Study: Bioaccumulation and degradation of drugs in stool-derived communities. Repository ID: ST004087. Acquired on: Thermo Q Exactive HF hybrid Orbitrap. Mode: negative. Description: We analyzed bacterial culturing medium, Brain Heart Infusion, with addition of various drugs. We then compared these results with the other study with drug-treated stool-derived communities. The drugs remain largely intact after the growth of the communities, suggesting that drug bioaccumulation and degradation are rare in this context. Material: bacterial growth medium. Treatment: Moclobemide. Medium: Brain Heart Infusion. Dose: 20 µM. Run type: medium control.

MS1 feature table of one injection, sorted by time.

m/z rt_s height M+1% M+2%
351.105 157 5.2e5 - -
329.060 157 4.6e5 - -
261.073 157 4.2e5 - -
286.105 157 3.8e5 - -
407.167 157 3.7e5 - -
289.141 157 3.2e5 - -
64.783 157 2.4e5 - -
64.782 157 2.4e5 - -
314.993 157 2.3e5 - -
473.153 157 2.0e5 - -
153.066 157 1.9e5 - -
250.094 158 3.2e5 - -
433.194 158 3.2e5 - -
245.078 158 2.7e5 - -
373.123 158 2.6e5 - -
277.123 158 2.4e5 - -
359.055 158 1.6e5 - -
673.340 158 9.8e5 28 -
275.071 158 6.6e5 - -
331.113 158 5.1e5 - -
854.428 158 4.7e5 54 -
576.271 158 3.3e5 - -
406.183 158 3.3e5 - -
310.097 158 2.9e5 - -
327.168 158 2.0e5 - -
274.130 158 2.0e5 - -
364.199 158 1.9e5 - -
301.131 158 1.7e5 - -
366.215 158 1.4e5 - -
435.246 158 5.1e5 - -
242.126 158 3.4e5 - -
187.072 158 2.3e5 - -
371.194 158 1.8e5 - -
395.131 159 7.6e5 - -
355.199 159 7.3e5 - -
171.040 159 4.0e5 - -
439.194 159 3.5e5 - -
353.049 159 2.7e5 - -
202.072 159 2.3e5 - -
412.220 159 1.5e6 22 -
278.981 159 1.2e6 - -
438.209 159 1.1e6 - -
387.060 159 9.9e5 - -
436.157 159 9.2e5 - -
281.114 159 8.7e5 - -
85.028 159 8.4e5 - -
315.093 159 8.1e5 - -
383.167 159 7.5e5 - -
130.061 159 7.2e5 - -
191.036 159 7.1e5 - -
354.141 159 7.0e5 - -
191.763 159 4.5e5 - -
510.230 159 3.4e5 - -
219.051 159 3.0e5 - -
202.035 159 2.7e5 - -
261.979 159 1.7e5 - -
360.178 160 1.3e6 - -
227.104 160 1.2e6 - -
348.123 160 1.2e6 - -
316.115 160 1.1e6 - -
156.066 160 1.1e6 - -
229.046 160 1.1e6 - -
278.124 160 1.0e6 - -
410.130 160 1.0e6 - -
626.298 160 9.9e5 23 -
131.034 160 7.5e5 - -
265.094 160 7.5e5 - -
329.183 160 7.0e5 - -
262.087 160 6.9e5 - -
332.183 160 6.5e5 - -
112.011 160 6.5e5 - -
424.032 160 4.9e5 - -
284.045 160 4.8e5 - -
179.730 160 4.4e5 - -
131.045 160 4.2e5 - -
357.251 160 4.1e5 - -
190.279 160 4.1e5 - -
178.384 160 4.1e5 - -
232.932 160 3.9e5 - -
218.103 160 3.5e5 - -
454.205 160 3.4e5 - -
472.241 160 3.3e5 - -
89.779 160 3.2e5 - -
486.257 160 3.1e5 - -
333.016 160 3.1e5 - -
117.928 160 3.1e5 - -
410.178 160 2.9e5 - -
276.072 160 2.8e5 - -
529.263 160 2.6e5 - -
367.105 160 2.6e5 - -
443.215 160 2.6e5 - -
245.183 160 2.5e5 - -
191.975 160 2.5e5 - -
398.204 160 2.4e5 - -
351.087 160 2.2e5 - -
473.226 160 1.9e5 - -
490.167 160 1.9e5 - -
198.970 160 1.9e5 - -
424.194 160 1.3e6 20 -
279.099 160 1.0e6 - -
330.077 160 9.8e5 - -
209.066 160 8.7e5 - -
470.152 160 8.4e5 - -
191.003 160 7.9e5 - -
187.941 160 7.7e5 - -
196.072 160 7.6e5 - -
399.188 160 6.7e5 - -
522.231 160 6.5e5 - -
446.142 160 6.3e5 - -
458.188 160 5.5e5 - -
338.136 160 5.0e5 - -
498.231 160 4.2e5 - -
431.215 160 3.7e5 - -
166.017 160 3.6e5 - -
314.100 160 3.5e5 - -
283.153 160 3.5e5 - -
326.124 160 3.5e5 - -
243.018 160 3.2e5 - -
261.088 160 3.0e5 - -
440.080 160 3.0e5 - -
245.043 160 2.9e5 - -
272.078 160 2.7e5 - -
401.204 160 2.5e5 - -
251.077 160 2.5e5 - -
385.173 160 2.1e5 - -
134.894 160 2.0e5 - -
419.215 160 2.0e5 - -
345.104 161 1.4e6 - -
504.147 161 1.2e6 - -
525.232 161 9.9e5 - -
155.046 161 9.1e5 - -
560.240 161 8.6e5 - -
284.136 161 5.9e5 - -
130.050 161 5.4e5 - -
371.267 161 5.4e5 - -
358.124 161 5.1e5 - -
289.141 161 3.9e5 - -
298.070 161 3.6e5 - -
183.974 161 3.5e5 - -
573.268 161 2.8e5 - -
306.113 161 2.0e5 - -
357.141 161 1.9e5 - -
354.105 161 1.6e5 - -
502.252 161 1.5e5 - -
263.071 161 8.8e5 - -
544.262 161 7.7e5 - -
191.055 161 7.2e5 - -
317.045 161 2.3e5 - -
234.062 161 2.3e5 - -
146.045 161 2.0e5 - -
413.205 161 1.7e5 - -
61.032 161 1.5e5 - -
421.183 161 1.2e6 - -
495.257 161 3.7e5 - -
292.140 161 3.3e5 - -
202.997 161 2.9e5 - -
269.137 161 2.9e5 - -
344.055 161 1.8e5 - -
113.007 161 1.4e5 - -
313.116 161 1.3e5 - -
226.039 162 1.2e6 - -
315.168 162 1.1e6 - -
526.215 162 9.3e5 24 -
267.099 162 8.4e5 15 -
574.273 162 2.7e5 - -
458.226 162 2.4e5 - -
155.975 162 1.9e5 - -
145.923 162 1.3e5 - -
309.109 162 1.4e6 - -
484.242 162 1.4e6 24 -
628.310 162 1.2e6 30 -
435.189 162 1.2e6 25 -
72.008 162 9.9e5 - -
753.380 162 9.2e5 36 -
298.114 162 8.7e5 - -
171.077 162 8.1e5 - -
259.091 162 8.0e5 - -
68.995 162 7.5e5 - -
186.038 162 6.3e5 - -
476.152 162 6.0e5 - -
331.162 162 6.0e5 - -
379.173 162 5.6e5 24 -
317.136 162 4.5e5 - -
375.189 162 4.4e5 - -
417.199 162 3.3e5 - -
61.279 162 3.1e5 - -
61.278 162 3.0e5 - -
396.054 162 2.9e5 - -
663.301 162 2.6e5 - -
206.066 162 2.6e5 - -
389.204 162 2.5e5 - -
260.114 162 2.1e5 - -
402.199 162 1.9e5 - -
173.056 162 1.8e5 - -
111.029 162 1.3e5 - -
94.980 163 1.4e6 - -
256.130 163 1.2e6 - -
182.057 163 9.6e5 - -
140.966 163 5.9e5 - -
119.047 163 4.1e5 - -
